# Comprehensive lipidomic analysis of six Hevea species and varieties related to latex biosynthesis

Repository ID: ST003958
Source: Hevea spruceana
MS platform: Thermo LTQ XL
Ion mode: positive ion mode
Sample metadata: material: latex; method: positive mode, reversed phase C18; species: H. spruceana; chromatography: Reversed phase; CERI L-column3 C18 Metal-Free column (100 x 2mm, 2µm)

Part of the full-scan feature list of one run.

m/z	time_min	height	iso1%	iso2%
767.3	31.10	5.0e3	-	-
519.2	31.11	9.0e3	-	-
532.4	31.11	3.0e3	-	-
225.0	31.12	2.5e3	-	-
697.2	31.16	3.5e3	-	-
519.2	31.18	8.3e3	45	-
341.1	31.18	6.9e3	-	-
219.2	31.18	4.0e3	-	-
227.0	31.20	4.0e3	-	-
429.1	31.22	6.0e3	-	-
281.1	31.22	4.3e3	-	-
790.4	31.24	3.9e3	-	-
361.0	31.37	9.9e3	-	-
422.8	31.37	8.9e3	-	-
571.9	31.37	8.4e3	-	-
402.8	31.37	5.8e3	-	-
301.9	31.37	5.4e3	-	-
357.0	31.37	3.7e3	-	-
341.1	31.44	5.7e3	-	-
429.1	31.47	5.3e3	-	-
296.0	31.50	3.4e3	-	-
219.2	31.52	3.8e3	-	-
341.1	31.53	4.8e3	-	-
330.8	31.59	4.6e3	-	-
341.1	31.64	6.3e3	-	-
415.1	31.64	3.0e3	-	-
1258.6	31.67	3.0e3	-	-
379.0	31.70	3.4e3	-	-
404.8	31.72	9.4e3	-	-
219.2	31.72	3.2e3	-	-
341.1	31.76	5.4e3	-	-
221.1	31.76	3.9e3	-	-
767.3	31.76	2.4e3	-	-
219.2	31.79	3.5e3	-	-
330.8	31.79	2.5e3	-	-
415.0	31.80	6.1e3	-	-
341.1	31.85	5.0e3	-	-
1146.6	31.88	2.3e3	-	-
468.8	31.97	8.0e3	-	-
1010.5	31.97	2.7e3	-	-
341.1	31.98	4.7e3	-	-
205.2	32.01	1.7e3	-	-
1146.6	32.02	2.2e3	-	-
519.2	32.03	3.4e3	-	-
223.1	32.03	3.1e3	-	-
341.1	32.07	5.1e3	-	-
415.1	32.08	4.7e3	-	-
203.5	32.09	1.3e3	-	-
1129.9	32.10	5.6e3	-	-
341.1	32.11	4.4e3	-	-
221.1	32.12	3.4e3	-	-
288.9	32.15	2.5e3	-	-
1146.6	32.17	2.9e3	-	-
1163.7	32.17	2.2e3	-	-
401.1	32.22	2.6e3	-	-
341.1	32.23	4.9e3	-	-
416.0	32.24	1.9e3	-	-
408.8	32.25	4.9e3	-	-
281.1	32.25	3.5e3	-	-
355.1	32.26	6.4e3	-	-
219.2	32.26	3.1e3	-	-
221.1	32.30	3.6e3	-	-
341.1	32.33	4.8e3	-	-
359.0	32.36	5.0e3	-	-
221.1	32.42	3.7e3	-	-
288.9	32.48	2.5e3	-	-
218.6	32.51	1.3e3	-	-
503.1	32.55	3.3e3	-	-
350.9	32.57	1.8e3	-	-
221.1	32.62	4.2e3	-	-
341.1	32.64	3.9e3	-	-
355.1	32.72	8.6e3	-	-
221.1	32.73	3.7e3	-	-
281.1	32.73	2.3e3	-	-
341.1	32.78	4.2e3	-	-
1303.3	32.78	1.6e3	-	-
341.1	32.83	4.3e3	-	-
415.1	32.85	5.2e3	-	-
209.1	32.85	1.6e3	-	-
356.1	32.88	1.5e3	-	-
1163.6	32.89	2.0e3	-	-
216.5	32.89	1.3e3	-	-
281.1	32.93	3.4e3	-	-
221.1	32.93	2.6e3	-	-
211.1	32.95	1.3e3	-	-
341.1	32.96	4.4e3	-	-
429.1	32.97	3.7e3	-	-
401.1	32.97	2.7e3	-	-
219.2	32.99	2.5e3	-	-
221.1	33.00	4.4e3	-	-
429.1	33.01	5.3e3	-	-
503.1	33.01	4.5e3	-	-
341.1	33.04	4.2e3	-	-
359.0	33.07	4.4e3	-	-
282.9	33.08	2.9e3	-	-
221.1	33.10	2.6e3	-	-
255.9	33.10	2.6e3	-	-
359.0	33.14	4.8e3	-	-
221.1	33.17	5.5e3	-	-
281.1	33.17	2.9e3	-	-
